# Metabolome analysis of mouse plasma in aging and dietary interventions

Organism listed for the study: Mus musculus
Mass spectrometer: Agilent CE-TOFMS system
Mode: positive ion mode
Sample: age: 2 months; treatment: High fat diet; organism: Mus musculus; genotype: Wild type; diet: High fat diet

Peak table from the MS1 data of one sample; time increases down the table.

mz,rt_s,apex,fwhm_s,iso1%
87.081,945,2.6e3,20,-
66.196,946,1.2e4,5,-
297.246,946,2.5e3,16,-
67.026,946,3.2e3,8,-
66.333,947,6.4e3,3,-
134.996,947,5.9e3,9,-
116.986,947,4.9e3,11,-
377.330,948,3.3e3,141,-
65.996,951,9.3e3,5,-
66.766,951,3.9e3,7,-
425.220,952,6.2e3,11,30
66.841,952,3.6e3,10,-
66.540,952,5.1e3,9,-
297.239,952,2.7e3,21,-
83.149,953,2.9e3,58,-
66.813,954,3.6e3,5,-
425.213,956,7.1e3,116,-
66.319,956,6.5e3,5,-
67.342,956,2.6e3,5,-
68.998,956,5.6e3,67,-
93.052,958,2.5e3,19,-
66.860,958,3.4e3,7,-
66.230,959,8.2e3,7,-
68.022,959,4.2e3,6,-
116.986,960,5.2e3,7,-
66.587,960,4.6e3,7,-
64.019,960,3.4e3,5,-
107.073,960,3.8e3,14,-
51.105,960,2.7e3,87,-
74.135,960,2.6e3,8,-
297.245,960,2.6e3,10,-
66.206,962,8.9e3,10,-
66.024,962,8.8e3,8,-
66.376,962,6.5e3,5,-
66.775,962,3.9e3,5,-
369.302,964,4.2e3,85,-
162.996,964,3.4e3,7,-
64.016,964,3.6e3,17,-
67.332,966,2.6e3,9,-
457.353,968,3.0e3,77,-
297.239,969,2.6e3,8,24
83.149,972,2.8e3,29,-
93.052,972,2.6e3,38,-
369.295,972,4.1e3,5,-
165.059,973,3.5e3,27,-
68.019,976,4.0e3,7,-
107.064,978,5.6e3,6,-
116.986,978,4.8e3,12,-
60.045,978,2.6e3,8,-
134.997,979,5.1e3,16,-
240.145,979,3.9e3,7,-
165.063,979,3.6e3,18,-
117.010,980,2.8e3,9,-
64.019,980,3.5e3,3,-
457.347,980,2.6e3,12,-
68.022,982,4.1e3,23,-
97.170,982,5.3e3,13,-
246.210,982,3.3e3,13,-
64.016,984,3.8e3,8,-
377.330,984,3.1e3,12,-
67.011,984,2.9e3,5,-
252.181,986,7.1e3,6,-
72.081,986,6.0e3,5,-
66.719,986,4.1e3,9,-
217.156,986,3.3e3,8,-
140.072,987,2.6e3,7,-
66.352,988,6.1e3,7,-
87.080,988,2.8e3,37,-
116.996,989,5.5e3,4,-
135.002,989,5.1e3,13,-
134.997,990,5.8e3,9,-
66.465,990,5.6e3,5,-
64.019,990,3.8e3,4,-
377.323,990,3.2e3,22,-
68.017,992,3.6e3,6,-
66.606,993,4.5e3,11,-
107.073,993,3.5e3,12,-
66.019,994,8.7e3,4,-
66.253,994,7.7e3,9,-
65.883,995,1.1e4,7,-
66.667,995,4.2e3,7,-
385.291,996,2.8e3,70,-
66.695,997,4.1e3,8,-
182.033,997,2.9e3,63,-
64.019,998,3.2e3,4,-
93.048,998,2.6e3,7,-
68.997,998,5.6e3,9,-
116.986,998,4.9e3,14,-
107.069,998,3.7e3,5,-
66.343,999,6.7e3,10,-
258.210,999,2.7e3,7,-
165.063,1003,3.4e3,14,-
66.898,1003,3.4e3,4,-
66.408,1005,5.7e3,4,-
66.512,1006,5.0e3,6,-
135.002,1006,6.2e3,5,-
116.996,1006,6.0e3,11,-
162.991,1006,5.4e3,142,-
266.200,1008,2.6e3,7,-
68.018,1008,4.4e3,8,-
457.353,1009,3.0e3,27,-
87.082,1009,2.6e3,17,-
66.940,1010,3.4e3,3,-
67.342,1010,2.6e3,5,-
67.002,1011,3.0e3,7,-
69.000,1012,5.1e3,3,-
64.016,1014,4.2e3,94,-
68.068,1014,2.6e3,3,-
65.986,1014,9.1e3,5,-
66.465,1015,5.3e3,5,-
125.039,1015,3.1e3,223,-
97.202,1015,2.5e3,6,-
68.997,1016,5.7e3,17,-
66.888,1016,3.4e3,13,-
377.330,1016,3.4e3,85,-
165.059,1018,3.3e3,12,-
83.150,1018,2.9e3,7,-
266.200,1018,3.9e3,6,-
93.052,1018,2.5e3,15,-
87.084,1020,2.6e3,4,-
116.986,1021,4.3e3,5,-
68.021,1022,4.0e3,18,-
107.073,1022,3.8e3,45,-
68.075,1022,2.7e3,12,-
66.917,1023,3.4e3,6,-
133.035,1025,7.3e3,164,-
134.997,1025,5.6e3,14,-
165.063,1025,3.6e3,11,-
97.172,1026,8.0e3,53,-
97.216,1026,5.1e3,5,-
83.149,1026,2.9e3,3,-
66.253,1026,7.9e3,5,-
153.030,1029,7.1e3,613,-
135.002,1030,6.8e3,12,-
64.984,1030,2.6e3,4,-
457.354,1031,2.9e3,16,-
67.276,1032,2.6e3,8,-
316.277,1032,5.3e3,9,-
66.658,1032,4.3e3,7,-
66.385,1033,5.9e3,5,-
66.625,1033,4.6e3,10,-
317.214,1033,3.8e3,4,-
66.714,1034,4.1e3,7,-
165.059,1034,3.3e3,7,-
302.198,1034,3.0e3,7,-
369.295,1035,3.9e3,5,-
66.333,1036,6.5e3,7,-
51.105,1036,2.7e3,63,-
66.488,1037,5.4e3,4,-
67.285,1037,2.8e3,3,-
66.861,1038,3.5e3,6,-
254.161,1038,3.0e3,7,-
65.940,1039,9.3e3,5,-
83.149,1040,3.1e3,28,-
67.242,1040,2.9e3,7,-
134.997,1042,5.2e3,11,-
66.578,1042,4.7e3,10,-
316.280,1043,3.2e3,4,-
165.059,1044,2.9e3,5,-
297.239,1044,2.7e3,25,-
66.371,1044,6.3e3,7,-
267.228,1044,2.6e3,5,-
385.291,1045,2.8e3,40,-
179.027,1048,2.6e3,305,-
135.002,1048,6.6e3,17,-
97.172,1049,3.9e3,27,-
165.061,1049,3.7e3,26,-
87.080,1049,2.7e3,19,-
66.230,1050,8.3e3,6,-
66.399,1050,6.2e3,8,-
107.069,1050,3.6e3,9,-
65.986,1052,9.0e3,3,-
117.009,1052,2.7e3,4,-
67.162,1053,3.5e3,9,-
66.653,1054,4.6e3,7,-
67.370,1056,2.6e3,3,-
66.024,1057,8.7e3,9,-
66.738,1057,3.8e3,5,-
68.998,1059,5.6e3,99,-
67.238,1059,2.9e3,10,-
297.239,1060,2.8e3,11,-
151.056,1060,7.2e3,4,-
151.095,1060,4.5e3,12,-
152.053,1060,3.5e3,5,-
66.959,1061,3.1e3,4,-
93.052,1062,2.5e3,21,-
169.059,1063,4.3e3,6,-
130.051,1063,2.8e3,8,-
67.314,1063,2.5e3,6,-
64.984,1064,2.5e3,6,-
134.997,1066,4.0e3,4,-
67.025,1068,3.2e3,5,-
67.233,1068,2.9e3,9,-
66.253,1069,7.8e3,4,-
68.021,1069,4.1e3,5,-
162.991,1070,4.3e3,17,-
165.063,1070,3.4e3,25,-
117.087,1070,1.1e4,6,-
66.296,1070,7.1e3,6,-
66.029,1071,8.7e3,12,-
107.073,1071,3.4e3,7,-
297.245,1072,2.6e3,11,-
151.089,1072,4.2e3,27,-
425.220,1074,6.2e3,9,-
66.804,1074,3.7e3,5,-
87.081,1074,2.5e3,7,-
68.014,1074,3.8e3,7,-
165.059,1074,3.3e3,13,-
107.069,1075,3.9e3,11,-
116.996,1076,5.2e3,26,-
67.238,1076,2.8e3,5,-
182.038,1077,2.7e3,3,-
457.346,1077,2.7e3,4,-
66.936,1078,3.5e3,5,-
107.073,1079,3.8e3,12,-
68.076,1080,2.8e3,9,-
51.106,1080,2.5e3,28,-
297.239,1080,2.7e3,10,-
425.213,1082,6.7e3,29,-
97.203,1082,2.7e3,5,-
104.071,1083,6.1e3,6,-
457.354,1083,2.6e3,7,-
182.033,1084,2.9e3,43,-
66.964,1085,3.3e3,5,-
66.230,1086,7.9e3,7,-
369.302,1086,4.5e3,80,-
83.149,1086,2.9e3,18,-
135.027,1086,2.6e3,3,-
97.170,1088,4.7e3,13,-
162.078,1088,4.3e3,7,-
267.228,1088,2.5e3,24,-
241.035,1088,6.4e3,8,12
385.291,1088,2.7e3,19,-
66.465,1089,5.3e3,5,-
288.255,1090,6.2e3,9,-
66.024,1090,8.7e3,9,-
297.239,1090,2.7e3,8,-
97.202,1090,2.6e3,6,-
64.019,1091,3.3e3,5,-
137.046,1094,5.0e3,7,-
66.587,1094,4.6e3,7,-
68.023,1094,3.9e3,9,-
67.026,1095,3.3e3,8,-
66.709,1096,4.1e3,15,-
177.105,1096,3.8e3,5,-
165.059,1096,3.5e3,20,-
135.002,1098,6.2e3,12,-
162.991,1098,4.5e3,23,-
65.846,1098,1.1e4,5,-
65.991,1098,8.8e3,4,-
134.997,1098,5.1e3,8,-
151.089,1098,3.5e3,4,-
116.986,1099,5.0e3,13,-
116.996,1100,4.9e3,8,-
67.328,1100,2.7e3,8,-
68.020,1102,3.7e3,10,-
83.149,1102,2.8e3,13,-
425.220,1103,6.4e3,9,-
67.228,1104,3.0e3,5,-
66.362,1105,6.4e3,8,-
135.002,1105,5.2e3,5,-
297.239,1105,3.0e3,56,-
66.672,1107,4.4e3,5,-
64.016,1108,3.9e3,39,-
376.235,1108,4.1e3,7,28
51.106,1108,2.7e3,54,-
66.385,1109,6.1e3,6,-
68.010,1109,3.8e3,4,-
425.213,1110,6.4e3,11,-
134.997,1110,4.7e3,6,-
162.991,1110,4.1e3,17,-
116.986,1112,4.9e3,11,-
165.059,1112,3.4e3,19,-
117.006,1112,2.9e3,4,-
107.073,1112,4.2e3,9,-
66.474,1113,5.4e3,9,-
425.220,1114,6.8e3,21,-
67.011,1114,3.1e3,3,-
66.333,1114,6.6e3,5,-
288.262,1114,6.4e3,19,-
66.842,1114,3.7e3,8,-
65.911,1115,1.0e4,7,-
377.323,1115,3.0e3,7,-
117.010,1117,2.7e3,8,-
66.024,1118,8.8e3,5,-
65.995,1118,9.2e3,5,-
134.997,1118,4.7e3,9,-
107.069,1119,3.8e3,10,-
67.218,1120,3.1e3,5,-
66.559,1120,4.9e3,6,-
257.148,1121,5.6e3,7,-
67.021,1121,3.3e3,7,-
66.230,1122,8.5e3,9,-
140.071,1122,5.2e3,8,-
274.163,1122,4.7e3,7,-
182.038,1122,2.5e3,7,-
67.030,1124,3.2e3,3,-
68.072,1125,2.6e3,12,-
66.347,1126,6.4e3,5,-
107.073,1126,3.9e3,13,-
66.380,1128,6.0e3,6,-
66.747,1128,4.0e3,10,-
87.081,1128,2.6e3,33,-
369.302,1128,4.7e3,476,-
67.295,1128,2.7e3,7,-
134.997,1130,4.9e3,3,-
93.051,1130,2.6e3,42,-
116.986,1131,6.7e3,24,-
83.149,1131,2.9e3,23,-
66.936,1132,3.2e3,4,-
97.171,1132,6.1e3,107,-
66.503,1133,5.2e3,4,-
151.090,1133,4.1e3,100,-
182.033,1134,2.9e3,22,-
425.213,1136,7.1e3,16,-
68.024,1137,3.8e3,4,-
311.261,1138,4.0e3,7,-
377.330,1138,3.7e3,162,-
65.944,1139,9.2e3,5,-
66.338,1139,6.6e3,5,-
66.394,1139,6.1e3,6,-
64.019,1140,4.3e3,19,-
457.353,1140,3.2e3,13,-
425.219,1140,6.2e3,3,-
165.063,1141,3.2e3,6,-
66.921,1142,3.4e3,6,-
68.020,1142,4.0e3,5,-
66.978,1143,3.3e3,3,-
135.002,1144,4.6e3,4,-
267.229,1144,2.5e3,10,-
66.249,1145,7.9e3,6,-
97.203,1147,3.9e3,7,-
66.230,1148,8.0e3,4,-
67.304,1148,2.7e3,6,-
134.045,1149,9.3e3,7,-
68.017,1150,3.8e3,5,-
116.996,1150,5.1e3,5,-
165.063,1150,3.2e3,3,-
134.997,1152,5.3e3,9,-
425.213,1152,6.3e3,14,-
66.728,1152,4.1e3,5,-
66.879,1152,3.4e3,5,-
66.019,1154,8.8e3,4,-
67.219,1154,2.9e3,6,-
457.353,1154,2.8e3,14,-
68.023,1154,3.9e3,9,-
297.246,1155,2.6e3,6,-
67.026,1156,3.2e3,11,-
182.033,1156,2.6e3,13,-
165.059,1156,3.6e3,5,-
84.961,1156,2.9e3,59,-
66.794,1157,3.7e3,5,-
97.216,1157,2.6e3,7,-
425.220,1158,7.0e3,12,-
162.991,1158,4.9e3,23,-
66.771,1158,3.8e3,9,-
134.997,1158,5.6e3,7,-
65.921,1160,9.7e3,5,-
214.051,1160,1.1e4,9,14
107.072,1160,4.0e3,45,-
67.285,1160,2.7e3,3,-
427.100,1161,4.9e3,7,21
66.540,1161,4.8e3,7,-
427.093,1162,4.2e3,9,25
74.136,1162,2.5e3,10,-
425.213,1164,6.5e3,39,-
51.106,1164,2.5e3,7,-
66.625,1165,4.4e3,10,-
135.002,1166,6.9e3,11,-
68.998,1166,5.4e3,32,-
162.995,1166,4.9e3,9,-
84.961,1166,2.7e3,39,-
68.022,1167,4.1e3,25,-
267.228,1168,2.6e3,8,-
165.059,1168,3.5e3,22,-
66.024,1170,8.7e3,5,-
65.991,1171,9.1e3,7,-
66.310,1171,7.0e3,6,-
84.077,1171,2.5e3,113,-
66.432,1172,5.7e3,7,-
297.239,1172,3.0e3,34,-
425.220,1173,6.4e3,7,-
182.033,1175,2.8e3,13,-
117.010,1175,2.7e3,8,-
64.980,1175,2.7e3,7,-
68.018,1176,4.0e3,5,-
67.313,1176,2.7e3,6,-
66.024,1178,8.5e3,5,-
83.149,1178,3.0e3,29,-
116.996,1180,6.0e3,7,-
66.455,1182,5.5e3,4,-
66.992,1182,3.1e3,9,-
385.291,1184,2.8e3,93,-
134.997,1185,4.4e3,5,-
66.024,1186,8.8e3,5,-
67.261,1188,3.0e3,8,-
93.052,1189,2.5e3,49,-
165.059,1190,3.2e3,11,-
67.318,1190,2.6e3,7,-
116.986,1191,4.8e3,11,-
